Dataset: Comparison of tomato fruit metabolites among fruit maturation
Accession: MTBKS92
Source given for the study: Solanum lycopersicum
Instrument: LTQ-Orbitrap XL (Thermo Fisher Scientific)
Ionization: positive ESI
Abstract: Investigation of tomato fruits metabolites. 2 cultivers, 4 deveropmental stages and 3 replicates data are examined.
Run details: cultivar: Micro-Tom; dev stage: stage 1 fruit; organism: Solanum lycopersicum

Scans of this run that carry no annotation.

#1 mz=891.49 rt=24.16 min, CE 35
Abundant [50-100%]: 758.68	728.84
Less abundant [15-50%]: 596.85	710.77	872.83	578.89
Low abundance [0-15%]: 398.82	416.74	728.07	692.71	740.94	434.80	891.10	872.04	566.88	578.26	381.13

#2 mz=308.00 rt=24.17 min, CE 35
Abundant [50-100%]: 307.69

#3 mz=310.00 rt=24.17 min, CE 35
Abundant [50-100%]: 309.65
Low abundance [0-15%]: 291.87	293.10	289.21	165.82	268.77	249.97	290.86	199.77	251.98	109.00	164.06

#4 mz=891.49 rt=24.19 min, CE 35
Abundant [50-100%]: 758.67	729.01
Less abundant [15-50%]: 872.86	596.75	710.80	728.40	579.02
Low abundance [0-15%]: 416.81	398.94	560.70	692.79	578.34	740.43	434.81	871.97	566.83	710.18	381.11

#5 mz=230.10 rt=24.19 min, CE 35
Abundant [50-100%]: 211.75
Less abundant [15-50%]: 193.86

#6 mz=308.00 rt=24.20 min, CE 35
Abundant [50-100%]: 307.68

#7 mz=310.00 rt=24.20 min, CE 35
Abundant [50-100%]: 309.63
Low abundance [0-15%]: 291.95	281.73	291.24	292.83	251.88	234.05	258.21	264.96	273.78	282.96	301.17	232.89	263.78	274.70	248.86	236.85	100.96	158.94	207.85	96.93	241.85	262.18	265.77

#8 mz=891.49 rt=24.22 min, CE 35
Abundant [50-100%]: 728.72	758.74	872.84
Less abundant [15-50%]: 710.91	596.79	578.86
Low abundance [0-15%]: 398.86	758.08	416.69	872.05	434.89	560.68	692.81	740.89	596.17	380.96

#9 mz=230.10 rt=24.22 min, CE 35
Abundant [50-100%]: 229.72
Low abundance [0-15%]: 211.79	193.86	212.87

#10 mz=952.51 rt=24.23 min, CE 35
Abundant [50-100%]: 610.20	772.01	933.87
Less abundant [15-50%]: 610.86	934.81	754.81	772.81	592.69
Low abundance [0-15%]: 916.47	770.62	430.88	593.32	915.45	909.13	931.57	932.65	942.78	825.18	668.67	819.98

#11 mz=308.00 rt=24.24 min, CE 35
Abundant [50-100%]: 307.68

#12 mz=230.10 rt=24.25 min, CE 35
Abundant [50-100%]: 211.85
Low abundance [0-15%]: 212.77

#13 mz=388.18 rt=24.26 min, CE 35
Abundant [50-100%]: 256.75
Low abundance [0-15%]: 369.86

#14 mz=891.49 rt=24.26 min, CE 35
Abundant [50-100%]: 872.83	758.69	728.83	710.85
Less abundant [15-50%]: 596.87	578.65
Low abundance [0-15%]: 872.12	879.63	399.06	891.77	880.53	882.72	417.06	692.77	758.03	887.81	883.35	864.26	380.97	836.39	884.40

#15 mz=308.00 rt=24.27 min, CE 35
Abundant [50-100%]: 307.61
Low abundance [0-15%]: 265.70	289.75	290.78	261.88	249.77	266.75	254.78	298.95	277.86	279.85

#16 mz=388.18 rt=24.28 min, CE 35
Abundant [50-100%]: 256.81
Low abundance [0-15%]: 369.90

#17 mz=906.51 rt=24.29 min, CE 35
Abundant [50-100%]: 577.12
Less abundant [15-50%]: 870.77
Low abundance [0-15%]: 738.95	709.05

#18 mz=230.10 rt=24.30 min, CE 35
Abundant [50-100%]: 229.75
Low abundance [0-15%]: 211.74

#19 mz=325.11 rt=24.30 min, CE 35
Abundant [50-100%]: 324.72
Less abundant [15-50%]: 162.67	288.64
Low abundance [0-15%]: 270.73	306.73	144.60	287.93	266.82	126.61	289.58	264.80	252.63

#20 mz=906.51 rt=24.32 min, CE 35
Abundant [50-100%]: 577.10
Less abundant [15-50%]: 870.89
Low abundance [0-15%]: 738.88	870.14	708.99

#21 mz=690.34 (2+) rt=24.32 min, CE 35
Abundant [50-100%]: 905.79	906.86
Less abundant [15-50%]: 456.42	762.99	294.61	535.06	543.49	624.88	744.03	745.03
Low abundance [0-15%]: 615.53	609.98	382.07	600.67	672.40	690.00	599.71	324.71	462.73	660.66	561.06	663.84	553.92	646.24	680.21	907.48	673.24	486.76

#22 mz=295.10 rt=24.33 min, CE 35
Abundant [50-100%]: 294.71
Less abundant [15-50%]: 258.49
Low abundance [0-15%]: 240.41	276.70	114.59	162.63	144.72	239.35	222.76	96.67	216.55	126.61

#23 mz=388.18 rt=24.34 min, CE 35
Abundant [50-100%]: 256.70
Low abundance [0-15%]: 369.87	370.84

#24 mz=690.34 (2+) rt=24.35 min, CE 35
Abundant [50-100%]: 905.81	906.90
Less abundant [15-50%]: 456.45	743.96	744.85	609.96	690.18	294.69	543.31
Low abundance [0-15%]: 925.08	600.66	624.83	672.62	614.57	325.17	553.94	599.87	762.95	534.93	533.08	592.86	560.49	382.10	544.65	543.97	487.27	618.19	324.54

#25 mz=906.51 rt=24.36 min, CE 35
Abundant [50-100%]: 577.11
Less abundant [15-50%]: 870.88
Low abundance [0-15%]: 738.89	709.17

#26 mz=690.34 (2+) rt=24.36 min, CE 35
Abundant [50-100%]: 906.80
Less abundant [15-50%]: 905.78	456.42	744.97	294.58
Low abundance [0-15%]: 743.88	324.62	525.60	599.74	618.60	457.50	600.48	672.85	295.67	519.11	486.54	609.87

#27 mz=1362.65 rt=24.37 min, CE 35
Abundant [50-100%]: 414.97	577.09	1164.90
Less abundant [15-50%]: 1327.14	1194.87	1326.52	708.57	870.71	1033.25	1032.58	709.20	1325.89
Low abundance [0-15%]: 901.15	1189.80	738.79	1200.88	871.48	840.70	1003.08	1050.45	1031.64	1344.16	1351.20	689.28	1210.98	739.39	1162.85	1144.32

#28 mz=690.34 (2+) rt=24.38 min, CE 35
Abundant [50-100%]: 905.91	906.83
Less abundant [15-50%]: 294.82	762.96	456.63	744.75	690.07	743.92	903.96	535.15	609.87	672.99
Low abundance [0-15%]: 324.46	533.28	925.06	603.48	683.09	799.22	525.43	574.62	647.19	668.67	543.42	618.38	382.27	708.02	609.13	222.73

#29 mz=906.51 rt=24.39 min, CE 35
Abundant [50-100%]: 577.04
Less abundant [15-50%]: 870.75
Low abundance [0-15%]: 738.96	708.99

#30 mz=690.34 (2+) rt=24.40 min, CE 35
Abundant [50-100%]: 906.94	905.85
Less abundant [15-50%]: 456.33	744.93	294.59	743.79
Low abundance [0-15%]: 600.09	324.58	457.62	525.62	672.41	295.68	396.99	618.36

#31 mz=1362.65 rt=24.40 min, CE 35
Abundant [50-100%]: 415.06	577.09	1326.94	870.69	708.78
Less abundant [15-50%]: 1164.60	1194.52	1033.25	738.96	1326.25
Low abundance [0-15%]: 900.92	1165.39	1032.62	726.10	1325.04	1297.93	1122.34	756.54	840.79	1002.97	1350.53	1195.24	709.48	1163.27	1097.01	586.73	1191.48	1344.84

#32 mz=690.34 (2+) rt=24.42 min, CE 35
Abundant [50-100%]: 905.83	690.49	906.69
Less abundant [15-50%]: 907.31	294.69	535.00	610.03	743.89	646.53	456.23	624.78
Low abundance [0-15%]: 672.74	519.75	324.76	744.72	600.44	672.01	681.99	599.65	573.75	526.28	626.39	680.86	760.95	636.76	615.18	763.06	1087.49

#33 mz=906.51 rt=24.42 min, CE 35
Abundant [50-100%]: 577.11
Less abundant [15-50%]: 870.82
Low abundance [0-15%]: 738.92	870.09

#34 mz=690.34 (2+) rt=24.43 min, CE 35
Abundant [50-100%]: 906.87	905.91
Less abundant [15-50%]: 456.44	744.86	294.67	743.90
Low abundance [0-15%]: 324.60	457.60	905.30	295.72	599.71	397.10	455.73	615.20	525.63	672.52	618.01	325.62	533.77

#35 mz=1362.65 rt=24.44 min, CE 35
Abundant [50-100%]: 415.13	576.97	1033.14	1164.83	1326.67
Less abundant [15-50%]: 870.89	1194.86	1327.31	708.70	709.31	900.88
Low abundance [0-15%]: 739.06	1324.72	1032.36	618.70	1049.28	910.86	564.66	1014.40	901.67	1193.46	546.95	1162.84	1015.06	1344.52	1190.36	725.80	1002.67

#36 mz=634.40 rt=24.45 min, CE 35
Abundant [50-100%]: 574.12	634.06
Low abundance [0-15%]: 575.06

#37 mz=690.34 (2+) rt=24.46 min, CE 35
Abundant [50-100%]: 905.76	906.95	294.61
Less abundant [15-50%]: 534.76	456.49	745.17	905.09	324.89	1038.70	652.94	672.91	610.02	658.97	561.70	670.68	672.24	557.84	743.97	1069.04	925.57	681.05	953.80
Low abundance [0-15%]: 657.72	531.09	655.00	1085.94	646.11	628.76

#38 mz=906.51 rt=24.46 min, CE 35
Abundant [50-100%]: 577.08
Less abundant [15-50%]: 870.89
Low abundance [0-15%]: 870.17	738.91	709.11

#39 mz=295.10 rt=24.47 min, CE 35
Abundant [50-100%]: 294.72
Less abundant [15-50%]: 258.49
Low abundance [0-15%]: 240.38	276.64	162.58	114.62	144.64	222.56	126.65	216.70

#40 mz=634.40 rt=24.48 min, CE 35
Abundant [50-100%]: 574.11	634.04
Low abundance [0-15%]: 575.06

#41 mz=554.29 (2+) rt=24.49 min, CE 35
Abundant [50-100%]: 634.02
Less abundant [15-50%]: 635.04	456.51
Low abundance [0-15%]: 294.69	471.94	553.92	463.84	324.61	544.74	455.63

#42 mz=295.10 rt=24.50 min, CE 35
Abundant [50-100%]: 258.52
Less abundant [15-50%]: 240.59	276.61
Low abundance [0-15%]: 162.60	114.72	144.62	239.77	216.66	239.07	222.58

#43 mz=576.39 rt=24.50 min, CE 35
Abundant [50-100%]: 576.15
Low abundance [0-15%]: 559.18

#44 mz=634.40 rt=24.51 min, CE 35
Abundant [50-100%]: 574.09	634.03
Less abundant [15-50%]: 575.08

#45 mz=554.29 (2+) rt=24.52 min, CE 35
Abundant [50-100%]: 633.98
Less abundant [15-50%]: 456.39	294.67
Low abundance [0-15%]: 472.02	635.06	324.64	464.00	544.88

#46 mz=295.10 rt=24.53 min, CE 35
Abundant [50-100%]: 294.70
Less abundant [15-50%]: 258.49
Low abundance [0-15%]: 240.72	162.54	239.89	114.63	276.72	144.63	126.65	222.62

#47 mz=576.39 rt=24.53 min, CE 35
Abundant [50-100%]: 576.14
Low abundance [0-15%]: 559.03

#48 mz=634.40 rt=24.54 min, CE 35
Abundant [50-100%]: 574.10	634.06
Less abundant [15-50%]: 575.03

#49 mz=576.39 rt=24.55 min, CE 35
Abundant [50-100%]: 576.15
Low abundance [0-15%]: 559.19

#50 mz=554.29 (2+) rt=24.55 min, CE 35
Abundant [50-100%]: 633.94
Less abundant [15-50%]: 456.50
Low abundance [0-15%]: 294.61	472.06	455.85	463.70	324.76	544.55

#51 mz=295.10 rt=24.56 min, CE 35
Abundant [50-100%]: 258.51
Less abundant [15-50%]: 240.22	276.61	162.64
Low abundance [0-15%]: 114.63	240.88	144.65	216.67	126.65	222.64
